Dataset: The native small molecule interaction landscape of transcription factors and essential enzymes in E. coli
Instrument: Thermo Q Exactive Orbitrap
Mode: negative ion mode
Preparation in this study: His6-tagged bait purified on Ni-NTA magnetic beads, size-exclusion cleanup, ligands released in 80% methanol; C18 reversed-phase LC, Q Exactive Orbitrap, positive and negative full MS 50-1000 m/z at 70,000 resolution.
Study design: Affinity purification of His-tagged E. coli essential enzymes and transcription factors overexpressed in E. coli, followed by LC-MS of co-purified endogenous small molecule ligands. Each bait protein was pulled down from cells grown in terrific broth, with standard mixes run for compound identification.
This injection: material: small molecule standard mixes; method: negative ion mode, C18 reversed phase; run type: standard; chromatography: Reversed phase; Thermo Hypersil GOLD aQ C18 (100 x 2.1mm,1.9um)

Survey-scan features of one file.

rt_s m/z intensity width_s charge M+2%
7 384.876 5.7e3 14 - -
7 424.834 5.0e3 16 - -
7 458.806 4.2e3 8 - -
7 288.916 3.6e3 8 - -
7 462.835 3.6e3 9 - -
9 346.892 4.4e3 11 - -
9 349.924 3.0e3 8 - -
10 239.910 6.3e3 11 - -
10 254.918 5.1e3 14 - -
10 164.953 4.6e3 13 - -
10 300.907 4.0e3 9 - -
12 462.816 7.2e3 12 - -
12 263.943 6.8e3 9 - -
12 456.811 5.8e3 10 - -
12 430.845 5.0e3 16 - -
12 356.920 4.6e3 14 - -
14 160.982 5.5e3 12 - -
14 370.911 4.1e3 6 - -
14 256.891 3.9e3 13 - -
14 292.958 3.4e3 8 - -
15 482.805 7.1e3 13 - -
15 476.797 5.7e3 10 - -
15 269.884 5.4e3 7 - -
15 290.898 4.8e3 12 - -
15 430.824 4.2e3 14 - -
15 255.196 3.3e3 8 - -
16 346.856 6.0e3 11 - -
16 478.811 3.7e3 10 - -
16 299.096 3.6e3 12 - -
16 534.803 3.6e3 10 - -
17 266.902 5.0e3 6 - -
17 350.921 5.0e3 9 - -
17 170.944 3.9e3 10 - -
17 181.071 3.2e3 6 - -
18 508.804 5.1e3 8 - -
18 340.884 5.0e3 9 - -
18 408.872 4.6e3 7 - -
18 235.948 4.2e3 11 - -
18 180.949 3.9e3 7 - -
19 418.860 4.7e3 18 - -
21 186.914 4.5e4 4 - -
21 170.936 2.7e4 4 - -
21 166.927 1.9e4 4 - -
22 238.895 7.9e4 4 - -
22 198.932 5.2e4 4 - -
22 214.909 4.5e4 4 - -
22 210.900 3.8e4 3 - -
22 240.892 3.4e4 4 - -
22 194.922 3.1e4 3 - -
22 200.929 2.6e4 3 - -
22 168.903 2.1e4 4 - -
22 188.911 1.9e4 4 - -
22 212.897 1.3e4 4 - -
22 172.934 1.2e4 4 - -
22 272.900 1.2e4 4 - -
22 270.867 8.3e3 4 - -
24 166.923 9.9e4 7 - -
24 252.909 7.3e4 4 - -
24 222.917 7.0e4 4 - -
24 268.887 6.5e4 4 - -
24 165.836 6.1e4 3 - -
24 163.839 5.9e4 4 - -
24 224.914 4.1e4 4 - -
24 328.890 3.7e4 4 - -
24 300.895 3.3e4 3 - -
24 226.903 3.0e4 3 - -
24 156.894 2.7e4 4 - -
24 284.917 1.9e4 3 - -
25 296.882 4.5e4 8 - -
25 396.847 3.0e4 5 - -
25 424.843 2.5e4 4 - -
26 248.950 8.1e4 5 - -
26 350.920 4.0e4 29 - -
26 150.946 3.9e4 8 - -
26 790.741 3.4e4 19 - -
26 326.892 3.4e4 24 - -
26 608.820 3.1e4 19 - -
27 472.853 1.2e5 27 - -
27 394.892 1.1e5 23 - -
27 588.850 1.1e5 21 - -
27 506.875 1.1e5 13 1 26
27 266.924 1.0e5 6 - -
27 291.906 9.1e4 19 - -
27 524.833 9.0e4 23 1 97
27 347.928 8.9e4 30 - -
27 486.883 8.4e4 11 1 51
27 494.857 8.4e4 23 - -
27 161.947 7.5e4 22 - -
27 505.880 6.7e4 14 - -
27 734.787 6.7e4 15 1 68
27 467.843 6.7e4 17 - -
27 591.795 6.5e4 26 - -
27 330.949 6.5e4 26 - -
27 370.890 6.5e4 29 - -
27 688.776 6.5e4 11 1 -
27 378.915 6.4e4 22 - -
27 746.802 6.3e4 8 - -
27 578.829 6.1e4 24 - -
27 562.798 6.1e4 27 1 -
27 478.880 6.1e4 20 1 -
27 206.972 6.0e4 6 - -
27 414.901 6.0e4 25 - -
27 576.812 5.9e4 22 - -
27 489.830 5.9e4 20 - -
27 592.789 5.4e4 26 - -
27 250.948 5.4e4 20 - -
27 558.838 5.2e4 15 - -
27 602.810 5.2e4 13 - -
27 586.830 5.1e4 13 - -
27 794.736 5.1e4 13 - -
27 275.929 5.0e4 11 - -
27 618.789 4.8e4 21 - -
27 600.865 4.6e4 15 - -
27 846.749 4.4e4 8 - -
27 274.903 4.3e4 30 - -
27 603.811 4.2e4 8 - -
27 248.958 4.2e4 27 - -
27 802.759 4.0e4 8 - -
27 547.821 4.0e4 20 - -
27 516.825 3.9e4 29 - -
27 446.873 3.9e4 22 - -
27 198.955 3.9e4 5 - -
27 722.768 3.8e4 22 - -
27 458.888 3.7e4 17 - -
27 456.874 3.6e4 25 - -
27 562.851 3.6e4 23 - -
27 716.789 3.4e4 9 - -
27 433.846 3.4e4 22 - -
27 808.768 3.4e4 6 - -
27 391.917 3.4e4 20 - -
27 570.851 3.4e4 17 - -
27 636.836 3.3e4 10 - -
27 450.866 3.2e4 24 - -
27 248.941 3.2e4 31 - -
27 775.765 3.0e4 10 - -
27 752.760 2.9e4 9 - -
27 415.902 2.7e4 7 - -
27 342.912 2.6e4 12 - -
27 340.890 2.6e4 10 - -
27 528.826 2.5e4 6 - -
27 460.355 2.5e4 6 - -
27 331.950 2.5e4 26 - -
28 484.854 1.2e5 24 - -
28 508.856 1.1e5 22 1 73
28 516.896 1.1e5 11 1 45
28 574.816 1.0e5 26 - -
28 302.952 1.0e5 22 - -
28 358.944 1.0e5 17 - -
28 778.758 1.0e5 11 1 -
28 762.780 9.7e4 8 1 -
28 442.896 9.0e4 18 1 -
28 536.834 8.4e4 23 - -
28 305.926 7.9e4 6 - -
28 178.977 7.8e4 8 - -
28 226.965 7.2e4 18 - -
28 488.902 7.1e4 13 1 63
28 592.811 6.7e4 26 - -
28 538.830 6.5e4 16 - -
28 431.867 5.8e4 6 - -
28 468.876 5.8e4 17 - -
28 678.810 5.2e4 8 - -
28 776.761 5.1e4 9 - -
28 475.832 5.0e4 5 - -
28 694.787 4.9e4 9 - -
28 540.811 4.7e4 22 - -
28 448.886 4.5e4 19 - -
28 425.858 4.5e4 21 - -
28 470.904 4.5e4 7 - -
28 652.815 4.4e4 13 - -
28 584.801 4.4e4 25 - -
28 356.924 4.3e4 13 - -
28 359.945 4.2e4 18 - -
28 416.898 4.1e4 23 - -
28 486.903 4.0e4 15 - -
28 720.803 3.9e4 12 - -
28 169.437 3.9e4 19 - -
28 328.914 3.8e4 6 - -
28 818.737 3.7e4 15 - -
28 602.863 3.6e4 10 - -
28 732.768 3.6e4 13 - -
28 192.167 3.6e4 13 - -
28 601.867 3.5e4 10 - -
28 365.901 3.5e4 30 - -
28 242.943 3.5e4 16 - -
28 494.876 3.2e4 25 - -
28 463.831 3.2e4 23 - -
28 286.974 3.1e4 14 - -
28 517.816 3.1e4 17 - -
28 454.948 3.0e4 8 - -
28 372.901 2.6e4 13 - -
28 462.902 2.3e4 7 - -
28 530.841 2.1e4 29 - -
28 228.960 2.1e4 7 - -
29 284.967 1.2e5 10 - -
29 222.984 7.4e4 8 - -
29 482.900 7.0e4 9 - -
29 590.847 6.9e4 20 1 -
29 432.909 6.1e4 18 - -
29 500.848 6.1e4 27 - -
29 461.851 5.8e4 18 - -
29 360.941 5.5e4 21 - -
29 410.870 5.3e4 30 - -
29 447.843 4.8e4 14 - -
29 524.851 4.4e4 14 - -
29 537.853 4.1e4 18 - -
29 442.930 4.0e4 18 - -
29 468.841 3.8e4 15 - -
29 416.932 3.7e4 21 - -
29 312.936 3.6e4 5 - -
29 862.726 3.5e4 15 - -
29 466.922 3.5e4 5 - -
29 636.814 3.4e4 11 - -
29 560.834 3.3e4 23 - -
29 216.951 2.7e4 27 - -
29 294.927 2.6e4 13 - -
30 211.009 9.1e4 14 - -
30 188.970 8.8e4 28 - -
30 453.862 6.8e4 9 - -
30 470.925 6.2e4 10 - -
30 589.851 5.3e4 20 - -
30 498.878 4.7e4 12 - -
30 336.965 4.4e4 7 - -
30 172.993 4.0e4 27 - -
30 509.826 3.0e4 11 - -
30 652.757 2.4e4 24 - -
31 439.854 6.8e4 20 - -
31 312.973 6.5e4 18 - -
31 328.950 6.0e4 19 - -
31 468.343 3.7e4 9 - -
31 481.840 3.6e4 18 - -
31 324.990 3.3e4 9 - -
31 892.737 2.7e4 7 - -
31 554.808 2.6e4 11 - -
31 458.908 2.5e4 6 - -
32 390.915 5.6e4 17 - -
32 492.879 3.7e4 23 - -
32 774.763 3.4e4 13 - -
32 532.820 3.2e4 21 - -
33 296.943 1.0e5 29 - -
33 536.851 9.3e4 17 - -
33 568.806 8.1e4 25 - -
33 546.820 6.0e4 27 - -
33 590.993 5.1e4 15 - -
33 750.763 4.8e4 18 - -
33 491.064 4.6e4 8 - -
33 462.039 4.5e4 16 - -
33 455.844 4.4e4 26 - -
33 606.971 4.3e4 16 - -
33 637.000 4.1e4 14 - -
33 538.849 3.7e4 17 - -
33 354.913 3.6e4 26 - -
33 379.080 3.6e4 16 - -
33 650.816 3.4e4 14 - -
33 403.863 3.4e4 18 - -
33 652.977 3.2e4 13 - -
33 720.751 3.0e4 12 - -
33 491.849 2.8e4 27 - -
33 766.738 2.3e4 13 - -
33 581.789 2.1e4 8 - -
34 540.828 5.8e4 26 1 -
34 407.880 5.5e4 26 - -
34 608.787 4.8e4 25 - -
34 557.024 3.8e4 13 - -
34 294.910 3.4e4 31 - -
34 596.786 3.2e4 21 - -
34 172.097 2.7e4 5 - -
34 334.881 2.3e4 10 - -
34 497.821 2.3e4 17 - -
34 572.853 2.0e4 4 - -
35 408.891 1.1e5 26 1 -
35 575.818 4.7e4 25 - -
35 510.833 4.2e4 27 - -
35 624.779 3.6e4 18 - -
35 377.864 3.3e4 19 - -
35 378.863 3.1e4 33 - -
35 704.775 3.0e4 16 - -
35 199.170 2.8e4 36 - -
35 362.886 2.8e4 29 - -
35 640.756 2.6e4 18 - -
35 483.821 2.6e4 13 - -
35 692.756 2.5e4 20 - -
35 573.800 2.4e4 7 - -
35 496.854 2.4e4 14 - -
35 594.806 6.2e4 25 - -
35 366.897 5.2e4 30 - -
35 492.843 4.9e4 26 - -
35 401.857 4.2e4 25 - -
35 476.866 4.2e4 27 - -
35 448.852 4.1e4 27 - -
35 396.846 2.9e4 23 - -
35 512.850 2.7e4 16 - -
35 724.762 2.4e4 6 - -
37 474.851 1.2e5 25 1 -
37 380.878 1.1e5 31 - -
37 430.879 5.7e4 27 - -
37 490.829 4.8e4 29 - -
37 607.772 3.3e4 21 - -
37 206.972 3.1e4 11 - -
37 456.840 2.9e4 22 - -
37 634.768 2.7e4 15 - -
38 576.832 6.6e4 27 1 -
38 462.851 3.9e4 29 - -
38 356.876 3.7e4 23 - -
38 236.939 3.6e4 32 - -
38 610.783 3.4e4 27 - -
38 560.854 2.8e4 25 - -
38 454.843 6.6e4 30 - -
38 473.853 5.0e4 27 - -
38 506.840 4.7e4 26 - -
38 442.842 4.5e4 26 - -
38 409.845 4.4e4 18 - -
38 412.850 3.2e4 24 - -
38 708.735 2.7e4 11 - -
38 428.846 2.6e4 24 - -
38 528.827 2.2e4 14 - -
40 239.004 1.1e5 5 - -
40 254.982 9.3e4 5 - -
40 522.818 5.9e4 24 - -
40 249.927 3.9e4 34 - -
40 382.876 3.8e4 16 - -
40 452.864 3.1e4 17 - -
40 608.765 3.1e4 21 - -
40 572.800 2.7e4 5 - -
40 344.892 2.1e4 6 - -
40 566.810 2.0e4 12 - -
41 218.967 8.0e4 35 - -
41 350.887 6.4e4 23 - -
41 522.800 5.8e4 27 - -
41 508.820 5.4e4 27 - -
41 384.854 5.1e4 21 - -
41 432.876 4.1e4 27 - -
41 426.863 3.4e4 23 - -
41 548.818 3.2e4 26 - -
41 466.843 3.1e4 29 - -
41 369.876 3.0e4 30 - -
41 533.795 2.5e4 8 - -
41 516.808 2.3e4 11 - -
41 334.881 2.3e4 17 - -
41 322.926 2.3e4 25 - -
41 352.934 2.3e4 14 - -
41 469.822 1.8e4 9 - -
42 606.770 1.1e5 27 - -
42 266.951 6.4e4 40 - -
42 415.031 6.3e4 16 - -
42 478.828 5.6e4 22 - -
42 431.008 5.0e4 17 - -
42 344.912 4.8e4 29 - -
42 462.833 4.6e4 29 - -
42 416.863 3.6e4 35 - -
42 461.836 3.4e4 23 - -
42 264.101 3.4e4 16 - -
42 400.839 3.4e4 21 - -
42 392.852 3.2e4 29 - -
42 411.852 3.1e4 23 - -
42 445.058 3.0e4 14 - -
42 364.865 2.7e4 8 - -
42 482.821 2.5e4 19 - -
42 511.799 2.3e4 12 - -
42 495.822 2.3e4 14 - -
42 415.903 2.1e4 4 - -
42 524.798 2.0e4 6 - -
42 449.019 2.0e4 4 - -
42 427.066 2.0e4 6 - -
42 379.852 1.7e4 14 - -
43 378.898 9.5e4 32 1 55
43 360.889 8.9e4 27 - -
43 209.961 7.6e4 44 - -
43 252.917 4.5e4 34 - -
43 332.946 3.7e4 31 - -
43 538.795 3.6e4 30 - -
43 338.902 3.5e4 27 - -
43 564.795 3.3e4 29 - -
43 245.093 3.1e4 15 - -
43 408.838 2.8e4 17 - -
43 285.888 2.2e4 15 - -
43 508.839 2.1e4 10 - -
43 188.956 1.6e4 7 - -
44 476.813 9.0e4 22 - -
44 504.808 6.2e4 29 - -
44 480.825 5.6e4 22 - -
44 319.061 5.5e4 14 - -
44 556.804 5.0e4 29 - -
44 335.911 4.3e4 34 - -
44 494.823 3.6e4 23 - -
44 464.847 3.6e4 30 - -
44 459.819 2.8e4 19 - -
44 526.795 2.5e4 16 - -
44 610.745 2.4e4 21 - -
44 498.800 1.7e4 15 - -
45 460.837 7.7e4 23 - -
45 510.800 4.4e4 17 - -
45 225.937 2.7e4 33 - -
45 452.830 2.4e4 18 - -
45 300.902 2.2e4 16 - -
45 550.781 2.2e4 15 - -
45 393.352 2.1e4 6 - -
45 572.783 2.0e4 13 - -
45 335.861 1.8e4 14 - -
46 308.891 9.4e4 32 - -
46 492.790 4.4e4 24 - -
